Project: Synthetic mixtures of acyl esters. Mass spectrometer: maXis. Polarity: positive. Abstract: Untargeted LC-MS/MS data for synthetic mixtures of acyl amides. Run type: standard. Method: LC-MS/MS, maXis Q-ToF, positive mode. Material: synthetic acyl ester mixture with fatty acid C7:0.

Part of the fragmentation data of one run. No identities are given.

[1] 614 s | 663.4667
strong (>30%): 663.465
medium (5-30%): 193.084 329.241 661.451 661.547
weak (<5%): 164.078

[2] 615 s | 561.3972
strong (>30%): 561.398
medium (5-30%): 559.375

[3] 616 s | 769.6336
strong (>30%): 769.633
medium (5-30%): 433.331 449.360 639.534 640.536
weak (<5%): 325.170 345.276 434.335 447.339 767.728

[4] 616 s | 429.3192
strong (>30%): 429.323
medium (5-30%): 197.079

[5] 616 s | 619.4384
strong (>30%): 619.440
medium (5-30%): 475.989 540.008 617.456
weak (<5%): 329.164

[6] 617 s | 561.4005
strong (>30%): 561.400
weak (<5%): 193.085 277.148 559.388

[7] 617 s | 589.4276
strong (>30%): 589.429
weak (<5%): 587.532

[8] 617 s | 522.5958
strong (>30%): 522.597
weak (<5%): 209.081 225.039 520.374

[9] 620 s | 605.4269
strong (>30%): 605.423
medium (5-30%): 265.251 603.406

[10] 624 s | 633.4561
strong (>30%): 633.457
medium (5-30%): 630.541
weak (<5%): 588.509 631.589

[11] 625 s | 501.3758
strong (>30%): 501.376
weak (<5%): 209.074 499.323

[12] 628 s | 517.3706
strong (>30%): 517.371
medium (5-30%): 515.355
weak (<5%): 515.441

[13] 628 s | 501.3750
strong (>30%): 501.375
medium (5-30%): 181.081 197.079 499.371
weak (<5%): 237.111 309.162

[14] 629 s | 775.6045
strong (>30%): 307.188 775.605
medium (5-30%): 308.186 605.481 772.677 773.655
weak (<5%): 181.080 209.076 239.125 329.156 606.479 647.518

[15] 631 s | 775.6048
strong (>30%): 775.606
medium (5-30%): 307.187 605.479
weak (<5%): 308.192 311.143 606.477 772.664 773.665

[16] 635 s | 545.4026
strong (>30%): 545.402
weak (<5%): 543.318 543.395

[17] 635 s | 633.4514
strong (>30%): 633.453
medium (5-30%): 295.157 631.428

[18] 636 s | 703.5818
strong (>30%): 703.585
medium (5-30%): 491.410
weak (<5%): 237.108 492.413

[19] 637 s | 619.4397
strong (>30%): 338.341 355.369 619.438
medium (5-30%): 339.343 356.370 540.008
weak (<5%): 477.993 617.437

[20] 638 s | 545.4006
strong (>30%): 545.402
weak (<5%): 298.345 543.326 543.377 543.435

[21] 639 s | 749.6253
strong (>30%): 749.624
medium (5-30%): 338.341 619.531 620.537 746.623 747.593

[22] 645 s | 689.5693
strong (>30%): 689.570
medium (5-30%): 379.282
weak (<5%): 267.198 333.278 380.284 381.294

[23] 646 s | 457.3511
strong (>30%): 457.350
medium (5-30%): 193.082
weak (<5%): 237.111 455.344

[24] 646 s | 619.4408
strong (>30%): 619.439
medium (5-30%): 338.344 355.369 477.991 540.005
weak (<5%): 351.213 356.379 393.967 475.995 616.569 617.379 617.437 617.472

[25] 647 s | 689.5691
strong (>30%): 689.568
medium (5-30%): 379.281
weak (<5%): 333.274 380.287 491.409 647.525

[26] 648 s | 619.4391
strong (>30%): 619.439
medium (5-30%): 355.369 477.998 540.006 617.428
weak (<5%): 329.156 338.345 395.962 476.002

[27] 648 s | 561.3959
strong (>30%): 561.400
medium (5-30%): 559.377
weak (<5%): 559.312

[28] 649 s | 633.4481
strong (>30%): 633.455
medium (5-30%): 324.328 329.157 342.338 391.212 631.424
weak (<5%): 321.202

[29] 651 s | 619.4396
strong (>30%): 619.439
medium (5-30%): 477.984 540.008 617.422 617.460
weak (<5%): 300.291 338.347 355.361 413.974 415.970 558.008 617.318

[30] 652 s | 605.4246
strong (>30%): 605.423
medium (5-30%): 603.400

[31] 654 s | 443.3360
strong (>30%): 443.335
medium (5-30%): 441.316
weak (<5%): 181.085 183.060 237.112

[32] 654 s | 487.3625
strong (>30%): 487.363
weak (<5%): 207.097 255.116 485.350

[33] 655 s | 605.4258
strong (>30%): 605.425
medium (5-30%): 181.085 197.082 603.398

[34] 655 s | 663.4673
strong (>30%): 663.466
medium (5-30%): 365.158 661.412
weak (<5%): 661.478 661.548

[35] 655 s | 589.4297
strong (>30%): 589.428
medium (5-30%): 587.411
weak (<5%): 223.092 329.158

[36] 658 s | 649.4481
strong (>30%): 649.448
medium (5-30%): 181.084 237.109 313.214 335.214 379.173 647.426 647.511
weak (<5%): 337.134

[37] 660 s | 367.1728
strong (>30%): 179.067 181.083 235.096 237.112 239.089 284.299 305.137 365.188

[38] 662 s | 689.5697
strong (>30%): 689.570
medium (5-30%): 491.408
weak (<5%): 221.152 379.319 492.411

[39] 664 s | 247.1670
strong (>30%): 148.087 165.112
medium (5-30%): 149.090 167.993 168.997 189.113
